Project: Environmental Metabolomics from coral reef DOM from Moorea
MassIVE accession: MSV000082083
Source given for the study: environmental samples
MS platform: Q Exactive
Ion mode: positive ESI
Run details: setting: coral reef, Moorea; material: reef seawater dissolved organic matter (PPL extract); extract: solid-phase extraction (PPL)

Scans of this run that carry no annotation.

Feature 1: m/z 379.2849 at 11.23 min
Big peaks: [347.259]
Mid-size peaks: [81.070 / 93.070 / 107.086 / 109.065 / 133.101 / 135.081 / 149.096 / 151.112 / 177.128 / 191.143 / 209.154 / 315.230]
Small peaks: [87.044 / 91.054 / 95.086 / 97.065 / 101.096 / 105.070 / 109.101 / 121.101 / 123.080 / 135.117 / 145.101 / 165.091 / 179.143 / 263.191 / 379.281]

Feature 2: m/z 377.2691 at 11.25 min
Big peaks: [135.117 / 191.107 / 261.185 / 345.243]
Mid-size peaks: [79.054 / 81.070 / 85.065 / 93.070 / 95.085 / 97.065 / 107.086 / 109.065 / 121.101 / 153.128 / 163.112 / 177.127 / 203.143 / 231.159 / 317.249 / 377.268]
Small peaks: [83.086 / 133.101 / 145.101 / 147.117 / 149.060 / 151.076 / 165.128 / 193.123]

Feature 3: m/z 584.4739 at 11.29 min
Big peaks: [89.060 / 133.086]
Mid-size peaks: [85.101 / 97.101 / 117.091 / 177.112 / 285.279 / 371.228 / 567.447]
Small peaks: [83.086 / 87.044 / 111.117 / 221.138 / 283.175 / 329.305 / 447.347 / 584.474]

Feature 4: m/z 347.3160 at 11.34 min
Big peaks: [89.060]
Mid-size peaks: [85.101 / 107.070 / 133.086 / 151.097]
Small peaks: [83.086 / 97.101]

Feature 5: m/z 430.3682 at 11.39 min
Big peaks: [93.070 / 133.101 / 151.112 / 168.139 / 430.366]
Mid-size peaks: [81.070 / 91.054 / 95.086 / 105.070 / 107.086 / 109.101 / 110.097 / 121.101 / 150.128 / 263.237]
Small peaks: [83.086 / 98.097 / 100.076 / 119.086 / 123.117 / 135.117 / 147.117 / 159.117 / 175.149 / 245.227 / 280.263]

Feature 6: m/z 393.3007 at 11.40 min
Big peaks: [361.274]
Mid-size peaks: [81.070 / 93.070 / 101.096 / 107.086 / 109.065 / 121.101 / 135.081 / 147.117 / 165.128 / 177.128 / 191.143 / 209.154 / 329.248]
Small peaks: [79.054 / 91.054 / 95.086 / 97.065 / 105.070 / 119.086 / 123.080 / 135.117 / 149.096 / 149.133 / 165.091 / 179.143 / 181.159 / 305.211]

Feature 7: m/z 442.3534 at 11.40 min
Big peaks: [361.274]
Mid-size peaks: [135.081 / 177.128 / 393.301]
Small peaks: [81.070 / 93.070 / 95.086 / 101.096 / 107.085 / 109.065 / 109.101 / 119.086 / 121.101 / 147.117 / 149.133 / 165.128 / 191.144 / 209.154 / 329.248]

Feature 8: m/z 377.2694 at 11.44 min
Big peaks: [135.117 / 153.128 / 191.107 / 231.159 / 261.185 / 345.243]
Mid-size peaks: [79.054 / 81.070 / 83.086 / 85.065 / 93.070 / 95.086 / 97.065 / 107.086 / 121.101 / 145.101 / 163.112 / 165.128 / 177.128 / 203.143 / 317.248 / 377.267]
Small peaks: [109.101 / 111.081 / 135.081 / 149.060 / 181.122 / 185.154]

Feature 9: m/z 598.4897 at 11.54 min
Big peaks: [89.060 / 133.086]
Mid-size peaks: [83.086 / 85.101 / 97.101 / 117.091 / 177.112 / 299.294 / 371.228 / 581.463]
Small peaks: [87.044 / 111.117 / 221.139 / 283.175 / 343.323 / 447.347 / 598.487]

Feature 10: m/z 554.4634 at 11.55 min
Big peaks: [89.060 / 133.086]
Mid-size peaks: [85.101 / 97.101 / 177.112 / 299.294 / 327.202 / 537.437]
Small peaks: [83.086 / 87.044 / 99.117 / 111.117 / 117.091 / 221.139 / 255.268 / 283.175 / 343.321 / 447.346]

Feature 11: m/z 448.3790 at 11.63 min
Big peaks: [154.123 / 186.149]
Mid-size peaks: [109.101 / 416.352]
Small peaks: [81.070 / 93.070 / 95.086 / 119.086 / 137.096 / 156.138 / 166.123 / 339.159 / 398.344]

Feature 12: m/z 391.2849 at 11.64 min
Big peaks: [149.133 / 167.143 / 177.128 / 191.107 / 245.175 / 275.201 / 359.259]
Mid-size peaks: [79.055 / 81.070 / 83.086 / 85.065 / 93.070 / 95.086 / 97.065 / 107.086 / 109.101 / 111.081 / 121.102 / 135.081 / 135.117 / 159.117 / 165.128 / 195.139 / 199.170 / 203.143 / 331.263 / 391.279]
Small peaks: [219.139]

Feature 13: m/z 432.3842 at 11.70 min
Big peaks: [93.070 / 133.101 / 151.112 / 168.138]
Mid-size peaks: [81.070 / 91.054 / 98.096 / 105.070 / 107.086 / 110.097 / 150.128 / 282.279]
Small peaks: [83.086 / 95.086 / 97.101 / 109.101 / 111.117 / 121.101 / 125.096 / 135.117 / 149.133 / 247.242 / 265.253]

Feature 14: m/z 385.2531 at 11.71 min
Big peaks: [385.253]
Mid-size peaks: [97.101 / 221.097 / 261.127 / 273.128 / 301.159]
Small peaks: [81.070 / 83.086 / 93.070 / 95.086 / 105.070 / 107.086 / 121.065 / 121.101 / 178.078 / 223.112 / 231.117 / 233.133 / 245.133 / 247.148 / 259.149 / 268.263 / 273.163 / 275.143 / 287.143 / 288.151 / 297.163 / 315.173]

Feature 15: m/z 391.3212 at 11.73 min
Big peaks: [359.295]
Mid-size peaks: [119.086 / 133.101 / 175.148 / 191.143 / 331.300 / 359.259 / 391.326]
Small peaks: [81.070 / 95.086 / 107.086 / 109.065 / 109.101 / 121.101 / 123.080 / 135.081 / 147.117 / 149.024 / 149.096 / 159.117 / 161.133 / 163.149 / 165.128 / 177.128 / 179.143 / 313.288]

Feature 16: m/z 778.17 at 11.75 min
Big peaks: [91.057 / 167.056 / 223.064 / 225.043 / 299.062 / 344.977 / 355.071 / 359.028 / 371.065 / 415.038 / 418.996 / 445.084 / 489.057]
Mid-size peaks: [149.045 / 181.072 / 227.022 / 237.079 / 239.095 / 281.052 / 283.030 / 285.010 / 400.984 / 475.003]
Small peaks: [114.073 / 297.083 / 433.048 / 447.347 / 534.969]

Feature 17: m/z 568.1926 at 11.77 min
Big peaks: [91.058 / 237.079 / 285.010 / 299.062 / 355.070]
Mid-size peaks: [149.045 / 167.056 / 223.064 / 225.043 / 281.051 / 344.978 / 359.028 / 371.103 / 415.035]
Small peaks: [83.085 / 95.086 / 114.074 / 181.071 / 227.843 / 239.095 / 297.081 / 303.021 / 311.096 / 313.692 / 373.083 / 408.779 / 471.079 / 503.108]

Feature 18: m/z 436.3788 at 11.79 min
Big peaks: [140.107 / 172.133]
Mid-size peaks: [95.086 / 97.101]
Small peaks: [81.070 / 112.112 / 122.097 / 123.081 / 404.354]

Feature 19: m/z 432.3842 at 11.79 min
Big peaks: [93.070 / 133.101 / 151.112 / 168.138]
Mid-size peaks: [81.070 / 91.054 / 105.070 / 110.097 / 150.128 / 265.253 / 282.279]
Small peaks: [83.086 / 95.086 / 97.101 / 98.096 / 107.086 / 109.101 / 111.117 / 121.101 / 135.117 / 149.133 / 247.242]

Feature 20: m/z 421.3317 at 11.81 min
Big peaks: [389.306]
Mid-size peaks: [81.070 / 93.070 / 95.086 / 101.096 / 107.086 / 135.081 / 157.086 / 177.128]
Small peaks: [97.065 / 109.065 / 119.086 / 121.101 / 123.081 / 125.060 / 175.149 / 179.143 / 181.160 / 191.144 / 209.154 / 225.186 / 357.281]

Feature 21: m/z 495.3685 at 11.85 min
Big peaks: [303.268 / 361.274 / 363.290 / 399.326 / 445.332 / 477.358]
Mid-size peaks: [81.070 / 95.086 / 97.065 / 107.086 / 109.101 / 119.086 / 121.101 / 131.086 / 133.101 / 145.101 / 147.117 / 157.086 / 159.118 / 173.133 / 259.242 / 285.258 / 325.288 / 367.300 / 385.311 / 395.294 / 417.337 / 427.321]

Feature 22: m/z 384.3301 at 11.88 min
Big peaks: [81.070 / 83.086 / 95.086 / 97.101 / 109.101 / 121.101 / 123.117 / 301.289 / 319.300 / 336.326]
Mid-size peaks: [93.070 / 97.065 / 100.076 / 105.070 / 107.086 / 111.081 / 111.117 / 114.092 / 119.086 / 133.101 / 135.117 / 137.133 / 147.117 / 149.133 / 151.149 / 161.133 / 175.148 / 367.304]

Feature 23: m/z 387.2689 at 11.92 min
Big peaks: [387.269]
Mid-size peaks: [97.101 / 223.112 / 263.143 / 275.143 / 303.175]
Small peaks: [81.070 / 83.086 / 95.086 / 107.086 / 121.065 / 123.117 / 181.101 / 207.118 / 209.132 / 219.118 / 233.133 / 235.112 / 235.147 / 247.148 / 249.128 / 261.129 / 275.180 / 277.159 / 288.152 / 289.159 / 290.165 / 317.191]

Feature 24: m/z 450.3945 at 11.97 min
Big peaks: [154.123 / 186.149]
Mid-size peaks: [109.101]
Small peaks: [95.086 / 119.086 / 137.096 / 418.368]

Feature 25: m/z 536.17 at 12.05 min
Big peaks: [299.061]
Mid-size peaks: [91.057 / 149.045 / 167.056 / 239.095 / 281.051 / 283.030 / 344.977 / 359.029 / 415.037]
Small peaks: [221.084 / 223.064 / 225.043 / 503.108]

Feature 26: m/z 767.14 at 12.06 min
Big peaks: [767.136]
Mid-size peaks: [91.058 / 167.056 / 301.060 / 357.071 / 395.186]
Small peaks: [89.870 / 135.938 / 174.180 / 182.886 / 225.044 / 264.011 / 302.726 / 358.074]

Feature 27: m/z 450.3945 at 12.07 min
Big peaks: [154.123 / 186.149]
Mid-size peaks: [109.101]
Small peaks: [95.086 / 119.086 / 137.096 / 418.368]

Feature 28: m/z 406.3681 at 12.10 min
Big peaks: [93.070 / 119.086 / 136.112 / 151.112 / 168.138]
Mid-size peaks: [91.054 / 256.264 / 374.342]
Small peaks: [81.070 / 95.086 / 109.065 / 109.102 / 110.097 / 117.070 / 125.096 / 138.128]

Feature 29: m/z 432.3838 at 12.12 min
Big peaks: [93.070 / 119.086 / 136.112 / 151.112 / 168.139]
Mid-size peaks: [91.054 / 95.086 / 400.358]
Small peaks: [79.054 / 81.070 / 107.086 / 108.081 / 109.065 / 109.101 / 110.097 / 117.070 / 121.101 / 125.096 / 133.101 / 138.128 / 282.279]

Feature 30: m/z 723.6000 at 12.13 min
Big peaks: [723.593]
Mid-size peaks: [119.086 / 167.056 / 534.296 / 534.970]
Small peaks: [91.058 / 169.139]

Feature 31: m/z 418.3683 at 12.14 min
Big peaks: [93.070 / 154.123]
Mid-size peaks: [81.070 / 91.054 / 95.086 / 109.101 / 110.097 / 111.081 / 119.086 / 136.112 / 137.096 / 282.279]
Small peaks: [83.086 / 97.101 / 247.242 / 265.253]

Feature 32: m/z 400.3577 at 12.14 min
Big peaks: [119.086 / 136.112]
Mid-size peaks: [91.054 / 93.070]
Small peaks: [282.279]

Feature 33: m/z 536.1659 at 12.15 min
Big peaks: [167.056 / 299.062]
Mid-size peaks: [91.058 / 149.045 / 239.095 / 281.051 / 283.031 / 344.977 / 359.029 / 415.037 / 503.106]
Small peaks: [221.084 / 223.064 / 225.043 / 262.252]

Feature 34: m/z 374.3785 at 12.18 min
Big peaks: [91.054 / 374.379]
Mid-size peaks: [282.315]
Small peaks: [87.977 / 110.097]

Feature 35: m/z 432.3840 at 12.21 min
Big peaks: [93.070 / 119.086 / 136.112 / 151.112 / 168.138]
Mid-size peaks: [91.054 / 110.097 / 138.128 / 400.358]
Small peaks: [81.070 / 95.086 / 107.086 / 108.081 / 109.065 / 117.070 / 121.101 / 125.096 / 133.101]

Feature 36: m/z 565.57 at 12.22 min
Big peaks: [282.279 / 310.310]
Mid-size peaks: [281.295 / 299.306 / 309.326 / 327.337 / 565.564]

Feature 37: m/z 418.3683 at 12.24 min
Big peaks: [93.070 / 119.086 / 154.123]
Mid-size peaks: [91.054 / 95.086 / 109.101 / 110.096 / 136.112 / 137.096 / 282.279]
Small peaks: [81.070 / 83.086 / 111.080 / 247.242]

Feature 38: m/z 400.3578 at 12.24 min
Big peaks: [119.086 / 136.112]
Mid-size peaks: [91.054 / 93.070]
Small peaks: [81.070 / 282.279]

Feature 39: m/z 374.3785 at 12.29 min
Big peaks: [91.054 / 374.379]
Mid-size peaks: [282.315]
Small peaks: [87.977 / 152.965]

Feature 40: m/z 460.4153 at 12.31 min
Big peaks: [93.070 / 133.101 / 151.112 / 168.139]
Mid-size peaks: [81.070 / 91.054 / 105.070 / 110.097 / 150.128 / 310.310]
Small peaks: [83.086 / 95.086 / 97.101 / 98.097 / 107.086 / 109.101 / 121.101 / 135.117 / 275.273 / 293.284]

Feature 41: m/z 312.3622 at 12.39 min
Big peaks: [312.362]
Small peaks: [88.076 / 90.977 / 102.091 / 107.967 / 271.319]

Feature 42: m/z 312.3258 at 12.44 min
Big peaks: [312.327]
Mid-size peaks: [88.076]
Small peaks: [90.977 / 102.091 / 107.967]

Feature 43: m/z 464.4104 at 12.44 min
Big peaks: [140.107 / 172.133]
Mid-size peaks: [95.086 / 97.101 / 168.139 / 200.201]
Small peaks: [81.070]

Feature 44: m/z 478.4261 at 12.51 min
Big peaks: [182.154 / 214.180]
Mid-size peaks: [446.399]
Small peaks: [81.070 / 84.080 / 95.085 / 135.117 / 147.117 / 164.144]

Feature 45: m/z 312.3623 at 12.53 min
Big peaks: [312.363]
Small peaks: [90.977 / 107.967 / 158.965 / 271.319]

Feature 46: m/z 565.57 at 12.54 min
Big peaks: [282.279 / 309.326 / 310.310]
Mid-size peaks: [281.295 / 299.305 / 327.336 / 565.566]

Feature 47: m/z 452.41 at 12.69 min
Big peaks: [154.123 / 186.149]
Mid-size peaks: [109.102]
Small peaks: [95.086 / 137.096]

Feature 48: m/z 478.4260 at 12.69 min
Big peaks: [154.123 / 186.149]
Mid-size peaks: [109.101]
Small peaks: [95.086 / 119.086 / 136.112 / 137.096 / 446.400]

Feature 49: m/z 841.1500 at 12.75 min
Big peaks: [841.158]
Mid-size peaks: [91.058 / 91.929 / 149.045 / 167.055 / 169.052 / 227.201 / 287.007 / 357.066]
Small peaks: [86.917 / 100.046 / 184.200]

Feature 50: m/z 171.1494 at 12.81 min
Big peaks: [89.071 / 171.149]
Mid-size peaks: [83.086]
Small peaks: [100.112]

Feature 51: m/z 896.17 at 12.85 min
Big peaks: [91.057 / 149.045 / 167.056 / 239.095 / 299.062 / 418.995 / 534.970]
Mid-size peaks: [114.074 / 221.085 / 223.064 / 225.043 / 285.010 / 344.977 / 355.071 / 359.028 / 415.036 / 460.952 / 475.003 / 478.961 / 489.053 / 549.027 / 552.983 / 594.936 / 608.990 / 623.041 / 668.951 / 697.053]
Small peaks: [281.050]
